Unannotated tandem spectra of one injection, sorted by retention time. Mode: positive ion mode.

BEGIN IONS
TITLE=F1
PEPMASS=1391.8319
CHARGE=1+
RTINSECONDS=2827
366.076 56
463.499 60
556.651 45
734.572 30
795.716 16
820.012 27
880.783 100
1026.856 63
1135.286 8
1173.603 50
1230.843 71
1271.894 13
1310.081 32
1331.735 26
1332.442 40
1368.102 18
END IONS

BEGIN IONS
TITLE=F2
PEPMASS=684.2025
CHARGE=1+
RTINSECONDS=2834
147.066 9
149.045 27
167.056 4
184.073 5
207.033 9
221.085 45
223.064 6
225.043 27
239.095 15
266.999 9
281.051 18
285.010 17
295.103 4
299.062 13
324.986 3
341.018 100
355.070 68
359.029 73
400.985 16
418.995 5
429.089 41
475.003 8
END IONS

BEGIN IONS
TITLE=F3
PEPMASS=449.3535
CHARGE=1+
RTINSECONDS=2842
109.101 8
149.023 100
150.027 71
151.028 29
225.909 5
418.107 6
449.357 26
END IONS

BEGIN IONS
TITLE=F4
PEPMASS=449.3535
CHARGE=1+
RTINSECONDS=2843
85.022 23
86.056 11
99.101 21
100.115 10
141.039 77
142.076 65
143.160 15
148.970 6
150.002 5
150.916 4
289.178 40
290.164 100
291.225 100
307.223 5
308.200 17
309.218 20
431.349 12
END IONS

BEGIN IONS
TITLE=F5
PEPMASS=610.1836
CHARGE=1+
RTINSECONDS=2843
147.066 4
149.045 13
221.085 32
239.095 9
266.999 11
281.051 19
285.010 21
299.062 14
344.977 4
355.070 100
400.985 15
415.037 10
418.996 5
END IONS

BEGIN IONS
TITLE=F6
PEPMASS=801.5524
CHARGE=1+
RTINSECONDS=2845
146.982 14
184.073 38
203.144 5
219.174 100
618.453 8
650.397 3
END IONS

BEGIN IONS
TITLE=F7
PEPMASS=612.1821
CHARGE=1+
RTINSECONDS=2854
221.126 4
269.161 5
281.183 5
282.045 3
283.067 3
355.116 54
356.145 36
357.129 100
371.222 4
373.237 4
579.180 8
594.708 4
595.424 6
END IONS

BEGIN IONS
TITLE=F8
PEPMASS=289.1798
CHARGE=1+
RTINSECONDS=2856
73.104 12
105.139 31
106.068 43
107.101 36
109.022 15
123.162 16
141.116 24
151.036 8
153.100 11
163.049 10
171.112 15
192.081 10
193.164 13
202.054 10
203.256 24
205.225 17
207.194 10
215.172 23
219.258 12
225.055 11
229.088 11
230.086 29
233.133 10
240.179 11
253.156 8
257.054 8
271.252 100
272.329 49
END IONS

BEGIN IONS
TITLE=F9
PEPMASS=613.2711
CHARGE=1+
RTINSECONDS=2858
239.158 16
240.174 35
269.221 4
327.296 64
328.310 14
340.093 18
341.153 9
355.189 7
356.111 7
357.081 25
358.106 16
359.070 15
581.126 4
595.726 7
596.729 36
597.393 100
END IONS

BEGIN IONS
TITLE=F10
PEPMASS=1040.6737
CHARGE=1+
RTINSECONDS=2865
518.535 3
536.690 19
692.850 3
776.329 6
860.682 17
877.219 4
877.967 8
955.795 3
1022.723 100
1023.679 4
END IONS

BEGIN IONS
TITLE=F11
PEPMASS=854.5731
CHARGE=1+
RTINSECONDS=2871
183.981 40
287.010 15
470.132 7
503.946 6
524.446 7
535.403 7
599.523 9
618.596 6
655.885 21
669.516 9
672.681 7
701.131 4
749.579 5
756.913 6
767.666 100
769.886 6
779.692 6
791.545 5
794.824 12
795.798 14
796.837 10
799.606 5
810.964 6
812.103 8
820.493 7
822.727 6
836.686 26
837.986 8
END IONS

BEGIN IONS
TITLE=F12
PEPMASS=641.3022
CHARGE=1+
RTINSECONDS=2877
167.040 7
195.052 18
201.121 8
243.995 7
283.258 7
301.330 11
328.353 8
339.327 10
354.357 10
447.383 8
469.337 18
480.495 15
483.154 10
497.588 12
507.335 8
517.570 36
537.520 8
553.458 10
564.589 7
569.785 11
582.430 7
583.552 30
584.736 8
585.575 18
605.556 22
606.651 23
623.537 100
624.657 98
END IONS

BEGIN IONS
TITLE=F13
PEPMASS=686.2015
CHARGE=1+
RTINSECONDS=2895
147.066 14
149.045 50
184.073 36
207.032 14
221.084 60
222.084 15
223.079 21
225.043 42
227.039 13
239.095 17
281.051 16
283.048 12
285.010 19
287.007 13
299.063 13
341.018 83
342.018 41
343.016 100
355.071 53
356.070 21
357.068 56
359.028 58
360.029 36
361.026 69
402.985 19
429.088 14
430.089 11
431.087 32
END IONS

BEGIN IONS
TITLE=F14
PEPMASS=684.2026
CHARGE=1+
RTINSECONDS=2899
147.066 9
149.045 26
167.056 4
184.073 3
207.033 9
221.085 43
223.064 6
225.043 27
239.095 14
250.253 4
266.999 9
281.051 18
285.010 17
295.103 3
299.062 13
341.018 100
355.070 66
359.029 76
400.985 16
418.996 5
429.089 38
475.004 7
END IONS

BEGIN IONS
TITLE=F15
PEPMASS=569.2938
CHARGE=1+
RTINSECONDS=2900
401.107 18
457.169 100
513.232 14
END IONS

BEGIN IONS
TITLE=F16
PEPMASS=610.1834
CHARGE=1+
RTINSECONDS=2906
147.066 4
149.045 14
221.084 30
239.095 10
266.999 11
281.051 19
285.010 20
299.062 13
344.977 4
355.070 100
400.985 15
415.037 11
418.996 5
END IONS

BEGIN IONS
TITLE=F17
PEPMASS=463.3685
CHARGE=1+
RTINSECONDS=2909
83.112 14
85.015 54
86.079 20
99.090 45
100.073 22
141.040 83
142.041 61
143.029 14
148.961 14
155.147 49
156.064 62
157.006 18
165.025 21
211.036 22
289.022 53
290.157 100
291.167 92
295.016 24
303.282 24
304.198 78
305.170 100
308.167 36
309.229 36
322.246 33
323.250 30
351.228 82
445.476 92
446.345 40
END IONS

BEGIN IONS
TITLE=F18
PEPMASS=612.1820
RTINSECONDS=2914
97.101 7
111.117 4
149.045 6
221.084 13
222.085 3
223.081 5
239.095 4
281.051 5
283.048 5
285.010 3
287.006 4
355.070 28
356.071 17
357.068 43
402.982 6
417.036 5
443.177 8
444.181 4
499.240 100
500.243 72
555.303 39
556.306 36
END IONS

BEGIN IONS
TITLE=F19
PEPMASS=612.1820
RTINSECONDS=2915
355.052 11
356.028 9
357.035 21
499.260 8
500.270 8
555.340 97
556.314 100
END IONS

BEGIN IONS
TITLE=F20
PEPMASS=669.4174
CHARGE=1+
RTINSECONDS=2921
165.027 9
283.275 10
295.327 20
342.276 12
389.124 10
403.348 12
425.456 9
435.426 16
473.338 7
481.403 20
485.589 7
520.909 10
523.172 7
549.756 10
607.898 12
609.596 8
610.621 11
611.576 84
613.663 10
624.509 15
625.392 24
626.570 9
627.542 12
633.859 14
634.529 12
650.650 11
651.602 100
652.548 55
END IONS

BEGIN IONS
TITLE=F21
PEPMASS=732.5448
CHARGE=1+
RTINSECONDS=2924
184.012 100
185.028 25
186.006 11
END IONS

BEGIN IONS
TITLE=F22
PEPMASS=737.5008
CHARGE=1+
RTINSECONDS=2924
93.031 5
93.056 4
110.025 5
120.118 5
156.829 4
184.073 100
185.077 13
204.859 5
208.993 5
307.021 6
422.314 5
591.280 5
596.479 8
702.041 5
END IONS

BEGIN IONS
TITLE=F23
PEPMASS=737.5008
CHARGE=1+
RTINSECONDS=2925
183.996 84
186.149 13
378.397 13
407.276 12
416.297 13
435.350 16
481.339 15
520.657 16
521.614 14
524.479 13
547.691 13
575.527 12
579.694 13
595.633 34
596.634 100
613.763 13
639.540 14
649.755 22
661.961 21
665.864 13
675.710 13
677.636 66
678.621 61
679.638 36
701.542 13
719.151 41
719.829 77
720.764 12
END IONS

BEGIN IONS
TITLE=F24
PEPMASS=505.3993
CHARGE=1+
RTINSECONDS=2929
193.183 3
281.103 8
282.166 6
283.185 9
301.261 5
340.991 7
343.171 6
373.430 4
383.410 3
405.330 7
415.252 5
417.138 16
418.072 7
429.284 3
445.442 9
446.283 7
447.522 19
449.367 4
459.469 6
460.520 4
463.184 5
470.481 5
486.479 4
487.546 100
488.414 36
489.396 3
496.832 22
497.573 16
END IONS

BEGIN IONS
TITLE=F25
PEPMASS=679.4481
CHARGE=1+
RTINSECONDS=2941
184.073 100
185.077 14
439.203 18
455.198 9
493.249 8
495.266 14
511.261 60
549.312 6
567.324 25
623.382 3
END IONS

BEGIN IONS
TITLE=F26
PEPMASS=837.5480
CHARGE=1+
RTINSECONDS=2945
184.010 10
377.459 5
403.400 6
447.321 4
481.204 3
540.435 3
569.605 4
577.577 16
581.369 6
638.062 4
638.683 21
643.542 5
651.541 8
652.571 100
654.476 4
696.590 3
739.585 3
749.639 6
750.646 8
752.576 50
755.586 5
761.614 5
778.659 11
779.786 6
793.774 4
802.411 4
819.652 34
820.419 8
END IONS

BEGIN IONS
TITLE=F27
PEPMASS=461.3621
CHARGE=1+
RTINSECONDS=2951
85.038 33
98.997 31
113.115 8
141.060 71
148.986 10
155.069 62
289.114 100
303.134 95
307.198 35
321.206 28
END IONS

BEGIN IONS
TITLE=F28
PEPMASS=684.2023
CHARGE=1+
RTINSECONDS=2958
147.066 8
149.045 26
167.055 3
207.033 8
221.085 43
223.064 7
225.043 26
239.095 13
266.999 9
281.052 17
285.010 17
295.104 4
299.062 13
324.986 3
341.018 100
355.070 68
359.029 71
400.985 15
418.996 4
429.089 39
475.003 7
END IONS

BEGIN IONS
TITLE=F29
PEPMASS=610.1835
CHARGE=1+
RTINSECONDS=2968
147.066 5
149.045 16
221.085 35
239.095 11
266.999 15
281.051 23
285.010 29
299.062 16
326.966 4
344.977 4
355.070 100
400.985 17
415.037 10
418.996 6
END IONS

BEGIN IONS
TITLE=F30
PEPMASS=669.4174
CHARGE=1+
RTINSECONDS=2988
165.142 5
195.046 4
255.115 5
277.338 6
309.246 4
388.445 7
398.351 4
488.585 5
500.058 4
506.543 7
510.366 6
525.576 4
541.530 8
555.519 10
569.684 6
577.862 4
593.544 6
608.421 4
611.484 100
612.186 5
613.215 5
616.656 6
624.487 13
633.513 4
641.604 4
650.794 19
651.574 62
652.446 10
END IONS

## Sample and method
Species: Homo sapiens
Mass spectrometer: LTQ Orbitrap Velos
Treatment: mock infection
Time: 3 hours
Material: Calu-3 2B4 cells
Method: lipidomics, positive mode
Data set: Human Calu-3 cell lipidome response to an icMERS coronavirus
